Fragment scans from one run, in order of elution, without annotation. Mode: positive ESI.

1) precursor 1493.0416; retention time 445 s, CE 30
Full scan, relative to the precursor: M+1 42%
{"peak_list": [[184.0731, 100], [185.0763, 6], [741.5262, 3]]}

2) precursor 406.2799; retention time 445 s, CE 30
{"peak_list": [[96.0149, 100], [222.3412, 94], [369.1494, 93], [61.5462, 88], [60.2412, 86], [66.9139, 84], [125.7994, 84]]}

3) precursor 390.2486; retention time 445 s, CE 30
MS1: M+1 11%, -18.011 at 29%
{"peak_list": [[149.0229, 100], [71.0854, 22], [79.8563, 10], [106.6113, 10], [69.5423, 9], [231.6169, 9], [348.5307, 9]]}

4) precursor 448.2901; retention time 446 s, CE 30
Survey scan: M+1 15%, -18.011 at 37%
{"peak_list": [[88.1118, 100], [64.8904, 49], [149.8927, 42], [209.0696, 41]]}

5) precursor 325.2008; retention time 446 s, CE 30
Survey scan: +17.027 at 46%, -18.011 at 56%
{"peak_list": [[275.2312, 100], [96.3571, 89], [69.2805, 88], [76.7510, 85], [245.0643, 83]]}

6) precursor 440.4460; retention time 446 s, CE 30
{"peak_list": [[151.1128, 100], [99.0577, 91], [77.0847, 88], [205.2260, 87]]}

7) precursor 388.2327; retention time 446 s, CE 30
{"peak_list": [[88.1119, 100], [75.2491, 47], [63.3147, 40], [51.8217, 38], [73.6153, 37], [245.5330, 33]]}

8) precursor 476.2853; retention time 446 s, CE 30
{"peak_list": [[88.1119, 100], [57.2165, 72], [145.8928, 69], [139.2330, 66], [71.5789, 66], [236.5479, 65], [456.3068, 63], [63.2272, 63], [55.6097, 62], [65.5142, 61], [74.1361, 58]]}

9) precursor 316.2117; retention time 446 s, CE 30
{"peak_list": [[316.2136, 100], [102.0912, 98], [111.0449, 64], [116.0617, 52]]}

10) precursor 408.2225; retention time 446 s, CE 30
{"peak_list": [[97.0644, 100], [75.8759, 87], [76.1788, 76], [51.0765, 73], [105.1551, 71], [65.2369, 68]]}

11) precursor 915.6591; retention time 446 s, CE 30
{"peak_list": [[119.0858, 100], [792.6744, 37], [567.0754, 36], [321.8726, 34]]}

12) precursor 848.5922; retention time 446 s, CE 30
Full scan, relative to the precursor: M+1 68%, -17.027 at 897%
{"peak_list": [[184.0734, 100], [665.4595, 7], [146.9815, 5], [299.0849, 4], [274.9251, 4]]}

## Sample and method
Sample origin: Caenorhabditis elegans
Instrument: Thermo Orbitrap ID-X Tribrid
Study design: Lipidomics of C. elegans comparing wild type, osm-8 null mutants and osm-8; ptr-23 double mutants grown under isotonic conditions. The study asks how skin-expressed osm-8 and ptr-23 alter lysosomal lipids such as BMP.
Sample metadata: method: positive mode lipidomics, C18; medium: NGM plates with OP50, 51 mM NaCl; material: whole worms (day 1 adults); genotype: wild type; time: day 1 adult
Title: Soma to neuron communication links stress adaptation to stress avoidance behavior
